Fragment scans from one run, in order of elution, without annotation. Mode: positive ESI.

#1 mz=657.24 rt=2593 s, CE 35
654.37; 5
648.86; 5
639.91; 29
639.00; 100
638.29; 37
637.00; 18
629.14; 11
626.92; 4
620.89; 21
618.84; 7
614.27; 5
612.96; 18
611.58; 6
610.91; 11
599.09; 5
598.03; 13
596.93; 6
595.48; 6
585.10; 7
583.13; 5
578.94; 5
571.19; 6
564.00; 9
562.89; 21
560.05; 4
542.79; 22
537.02; 8
535.07; 12
533.03; 4
520.78; 10
480.51; 4
366.29; 92
365.63; 13
292.20; 13
274.20; 22
204.09; 35

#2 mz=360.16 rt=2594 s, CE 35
359.78; 6
343.12; 30
342.09; 100
341.20; 50
339.46; 2
332.97; 3
332.06; 9
331.14; 5
330.19; 5
328.09; 3
325.04; 7
324.05; 11
318.99; 23
317.63; 2
316.89; 7
316.17; 11
315.25; 14
314.43; 10
313.55; 3
312.20; 3
288.19; 58
272.27; 3
263.18; 8
261.16; 9
246.08; 5
245.06; 86
241.16; 3
231.09; 3
229.02; 9
227.32; 4
225.01; 2
217.09; 54
213.07; 3
212.08; 6
175.06; 3
120.00; 2

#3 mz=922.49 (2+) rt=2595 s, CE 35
1641.71; 26
1640.65; 26
1459.70; 41
1373.73; 21
1372.65; 31
1344.60; 25
1343.59; 54
1230.55; 23
1229.52; 63
1203.67; 25
1202.58; 52
1130.33; 18
1087.56; 26
1001.42; 25
975.59; 27
974.48; 91
913.16; 43
905.52; 41
904.67; 79
903.96; 32
892.02; 48
891.20; 28
870.45; 42
852.37; 17
849.09; 17
844.50; 17
843.51; 72
808.63; 28
807.54; 35
757.26; 23
714.49; 37
678.44; 21
624.39; 18
616.54; 17
615.43; 100
501.27; 52

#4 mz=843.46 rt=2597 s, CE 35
826.47; 6
825.53; 34
824.64; 37
822.83; 5
816.25; 2
806.95; 10
804.71; 3
798.99; 3
798.07; 3
796.88; 7
789.05; 3
783.93; 3
781.88; 2
781.02; 4
770.62; 2
748.94; 4
746.58; 2
730.17; 2
729.30; 7
728.46; 100
724.88; 2
720.73; 3
710.59; 7
706.96; 6
697.37; 4
631.26; 4
604.41; 2
596.27; 10
560.38; 4
501.27; 2
483.46; 3
482.76; 3
481.21; 3
464.86; 3
453.12; 2
355.07; 5

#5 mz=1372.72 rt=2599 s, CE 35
1355.78; 22
1354.56; 35
1353.54; 20
1350.24; 11
1339.52; 9
1336.32; 7
1334.01; 5
1328.34; 13
1292.40; 5
1290.06; 5
1272.42; 7
1249.92; 5
1236.94; 5
1202.49; 8
1198.03; 6
1169.58; 16
1152.43; 5
1125.64; 19
1115.79; 5
1087.62; 97
1080.60; 6
1069.67; 5
1052.97; 6
998.83; 5
942.61; 5
895.61; 5
840.03; 6
826.54; 6
766.44; 8
729.47; 5
728.36; 100
710.25; 7
615.53; 6
528.20; 7
501.40; 14
481.32; 5

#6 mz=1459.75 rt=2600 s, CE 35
1442.60; 28
1441.79; 100
1440.64; 41
1438.33; 18
1432.77; 15
1431.87; 15
1424.63; 17
1423.65; 54
1410.56; 20
1395.82; 17
1386.72; 22
1313.66; 29
1295.93; 24
1259.55; 16
1239.70; 26
1238.82; 46
1202.53; 25
1164.34; 49
1159.39; 23
1133.05; 19
1087.55; 56
974.31; 30
950.76; 21
942.19; 37
928.68; 15
843.26; 21
829.61; 21
779.61; 18
746.42; 18
728.19; 23
714.34; 21
624.54; 15
615.55; 31
598.75; 36
501.53; 33
452.19; 17

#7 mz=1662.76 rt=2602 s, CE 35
1634.64; 14
1627.59; 44
1621.94; 29
1617.14; 21
1604.64; 19
1600.64; 21
1591.22; 33
1589.66; 100
1580.93; 16
1580.22; 33
1572.58; 13
1570.81; 83
1563.07; 17
1560.92; 27
1558.35; 19
1554.74; 15
1553.23; 11
1552.49; 47
1551.23; 98
1549.05; 36
1527.48; 27
1519.54; 42
1500.23; 50
1497.65; 19
1493.95; 22
1486.37; 11
1473.29; 22
1459.53; 62
1364.78; 13
1363.91; 14
1351.15; 20
1263.68; 13
1095.28; 17
1061.17; 13
913.60; 21
721.40; 18

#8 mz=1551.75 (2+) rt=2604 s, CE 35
1977.66; 17
1976.71; 19
1705.96; 13
1620.76; 9
1618.51; 8
1534.13; 10
1533.05; 15
1521.14; 5
1511.03; 7
1503.22; 6
1499.56; 11
1498.77; 31
1490.06; 11
1488.41; 9
1481.75; 11
1463.94; 7
1463.17; 31
1398.89; 11
1388.42; 6
1353.60; 6
1257.33; 100
1249.18; 6
1248.39; 33
1243.65; 9
1234.43; 6
1207.76; 32
1193.78; 7
1158.25; 8
1149.79; 6
1102.62; 6
1053.57; 8
1052.94; 17
998.49; 7
997.48; 11
688.38; 10
589.25; 10

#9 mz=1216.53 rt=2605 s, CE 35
1200.93; 8
1198.64; 48
1197.74; 84
1196.07; 22
1191.39; 9
1190.74; 15
1186.76; 14
1185.37; 12
1179.87; 16
1178.12; 8
1175.03; 11
1173.86; 10
1170.41; 10
1169.19; 8
1168.25; 13
1166.39; 12
1161.99; 14
1136.55; 8
1102.62; 10
1100.59; 9
1088.64; 9
1079.83; 8
1059.98; 10
960.67; 14
944.72; 9
916.14; 11
889.53; 12
870.24; 10
809.05; 10
753.15; 63
726.47; 8
611.40; 39
606.22; 100
491.02; 36
464.00; 17
350.12; 9

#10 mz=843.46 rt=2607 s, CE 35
826.44; 8
825.24; 56
824.29; 10
823.11; 5
808.33; 2
806.86; 14
805.88; 3
804.83; 5
802.02; 2
800.90; 2
798.97; 2
796.59; 7
786.02; 3
783.84; 6
754.90; 3
752.67; 3
749.84; 2
748.92; 5
730.08; 3
728.47; 100
720.51; 3
717.52; 3
715.22; 3
712.51; 2
710.36; 3
708.00; 3
707.16; 3
697.32; 7
696.48; 2
631.53; 3
596.53; 9
595.89; 4
560.38; 4
483.29; 6
481.31; 5
368.38; 2

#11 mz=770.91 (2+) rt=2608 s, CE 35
1372.81; 2
1186.72; 5
1088.62; 19
1087.55; 100
813.54; 3
761.17; 3
753.08; 31
752.16; 48
751.08; 11
750.31; 5
734.98; 7
734.09; 7
732.21; 3
729.59; 2
728.49; 20
726.84; 7
725.13; 4
724.18; 5
713.28; 3
712.14; 4
711.01; 5
709.10; 3
706.98; 4
706.07; 2
698.05; 4
695.85; 2
676.83; 7
675.76; 5
656.89; 9
656.07; 5
648.09; 4
639.20; 2
634.42; 5
454.19; 19
426.29; 12
355.17; 11

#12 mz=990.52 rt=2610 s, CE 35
973.71; 5
972.73; 17
971.74; 27
969.70; 4
968.13; 7
965.46; 4
959.98; 3
954.80; 4
953.88; 10
947.89; 2
946.69; 2
945.64; 3
944.68; 3
943.82; 7
928.41; 3
926.24; 4
904.93; 2
897.40; 2
876.78; 4
875.72; 8
858.00; 2
854.84; 3
853.90; 2
844.67; 7
843.98; 5
764.35; 2
743.48; 16
728.51; 100
711.36; 3
710.31; 7
630.33; 4
560.40; 2
489.30; 2
481.37; 7
453.09; 3
368.35; 5

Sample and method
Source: Homo sapiens
MS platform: Thermo LTQ XL
Method: gel loaded with 175ug_Peptide
Treatment: exercise on treadmill
Fraction: gel slice 4
Material: sweat
Sample: chromatography: Reversed phase; Easy-Spray PepMap 50µm x 150µm, 100Å, 2µm
Title: The in-gel proteomic characterization of exercise-induced sweat - (part III)
